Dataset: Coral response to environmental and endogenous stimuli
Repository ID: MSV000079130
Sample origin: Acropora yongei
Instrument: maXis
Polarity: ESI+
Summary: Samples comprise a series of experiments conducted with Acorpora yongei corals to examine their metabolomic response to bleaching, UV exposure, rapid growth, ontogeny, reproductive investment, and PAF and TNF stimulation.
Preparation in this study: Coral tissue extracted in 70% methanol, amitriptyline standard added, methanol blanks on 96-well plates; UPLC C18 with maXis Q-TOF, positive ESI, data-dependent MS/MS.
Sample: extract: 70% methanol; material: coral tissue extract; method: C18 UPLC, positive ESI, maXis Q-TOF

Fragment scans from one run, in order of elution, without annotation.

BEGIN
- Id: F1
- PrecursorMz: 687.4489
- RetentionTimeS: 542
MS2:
169.9912, 999
643.4140, 659
540.8758, 631
336.9279, 621
323.1489, 591
214.1211, 582
245.0735, 582
397.2360, 582
416.2680, 562
457.3561, 562
502.3965, 562
551.3353, 562
209.0724, 543
617.3819, 543
349.2609, 514
657.4581, 504
275.1257, 495
558.4658, 495
END

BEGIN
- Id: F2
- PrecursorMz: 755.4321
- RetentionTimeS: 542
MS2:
687.4804, 999
688.4805, 444
158.9635, 160
226.9514, 149
219.9230, 125
331.1183, 117
430.9121, 112
653.5397, 100
417.9223, 92
689.4838, 92
753.5624, 90
690.4957, 89
315.2661, 87
489.3277, 87
414.2484, 85
738.4675, 85
279.0912, 84
638.3607, 84
END

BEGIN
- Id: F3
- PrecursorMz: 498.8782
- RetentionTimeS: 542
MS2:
158.9628, 999
226.9541, 589
255.1606, 273
340.9058, 243
441.3217, 222
173.0982, 209
497.2619, 201
226.8235, 196
159.9642, 192
329.2450, 188
416.3249, 179
255.0493, 171
252.9021, 166
253.8715, 166
165.0534, 158
261.1528, 158
481.3264, 132
372.8511, 115
END

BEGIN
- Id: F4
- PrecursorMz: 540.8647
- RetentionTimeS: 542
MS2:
200.9522, 999
226.9434, 225
201.9288, 212
336.9276, 212
338.9318, 178
268.9384, 141
251.0824, 139
497.3507, 136
407.3092, 128
473.3465, 128
265.9603, 125
395.3700, 123
497.2974, 120
159.0343, 118
237.1166, 118
404.9128, 115
408.3074, 112
471.3080, 112
END

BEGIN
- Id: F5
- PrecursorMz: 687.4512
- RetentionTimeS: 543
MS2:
416.2861, 999
345.2460, 968
433.3286, 968
210.9826, 952
179.1124, 936
404.9221, 936
481.3546, 936
683.3690, 936
245.0901, 921
133.1005, 905
226.9474, 905
331.1160, 905
345.9008, 905
268.9461, 889
322.2315, 889
673.4579, 859
604.3939, 843
621.3816, 843
END

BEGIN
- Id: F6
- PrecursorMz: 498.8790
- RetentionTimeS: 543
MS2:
158.9646, 999
226.9503, 361
227.9543, 302
293.1903, 184
182.9629, 171
193.0864, 171
357.2408, 166
179.1097, 163
252.8810, 158
193.1196, 155
428.2989, 147
227.9859, 136
433.3369, 128
495.5658, 128
261.0575, 123
218.1215, 112
176.9773, 107
456.3159, 99
END

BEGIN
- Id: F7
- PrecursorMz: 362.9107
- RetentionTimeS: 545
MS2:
158.9627, 999
90.9747, 666
242.0523, 446
226.9576, 340
232.0515, 340
104.9685, 333
199.9942, 333
222.1875, 319
269.0602, 298
230.0597, 262
END

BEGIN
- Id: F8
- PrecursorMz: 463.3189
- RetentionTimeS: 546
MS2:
239.0929, 999
461.3195, 941
325.0987, 611
252.1531, 592
95.0869, 563
177.0828, 553
181.0857, 534
418.3504, 475
393.2881, 466
157.0656, 456
281.1069, 456
158.9694, 446
200.9632, 427
249.1943, 417
403.2769, 407
447.3257, 407
175.9512, 369
195.0016, 349
END

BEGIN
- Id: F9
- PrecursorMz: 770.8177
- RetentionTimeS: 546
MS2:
226.9528, 999
362.9268, 766
430.9129, 379
294.9299, 251
633.4537, 215
463.3394, 209
292.9273, 188
517.4070, 173
210.1245, 166
430.6844, 166
628.8439, 166
223.0898, 164
669.4443, 160
569.3555, 154
599.3392, 145
531.3659, 142
352.1164, 139
498.8796, 139
END

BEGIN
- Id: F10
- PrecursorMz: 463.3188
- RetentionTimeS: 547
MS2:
123.1252, 999
239.0819, 999
138.1219, 967
245.1794, 822
439.9555, 789
125.0227, 757
226.9498, 660
177.1222, 644
203.1013, 628
239.1065, 628
385.3004, 596
227.1053, 548
262.9247, 515
456.8965, 515
393.2201, 500
275.1257, 451
221.1111, 435
427.2787, 306
END

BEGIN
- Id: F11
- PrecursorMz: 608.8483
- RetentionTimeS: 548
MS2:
200.9523, 999
141.0933, 248
211.0944, 248
475.3154, 199
574.3180, 199
116.0699, 196
202.9624, 196
249.1027, 196
270.9821, 196
336.9244, 196
471.2888, 189
606.4533, 182
184.0707, 178
158.9679, 175
379.3079, 171
539.3309, 171
142.1362, 157
435.3424, 157
END

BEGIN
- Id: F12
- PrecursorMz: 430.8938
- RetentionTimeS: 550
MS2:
429.2929, 999
158.9646, 337
226.9511, 85
311.3004, 85
156.9484, 84
206.0450, 80
110.1047, 72
205.0449, 72
331.2892, 68
207.0404, 64
187.0418, 61
289.2500, 60
141.0968, 57
184.9871, 56
429.3638, 55
90.9737, 53
287.2329, 48
323.1460, 48
END
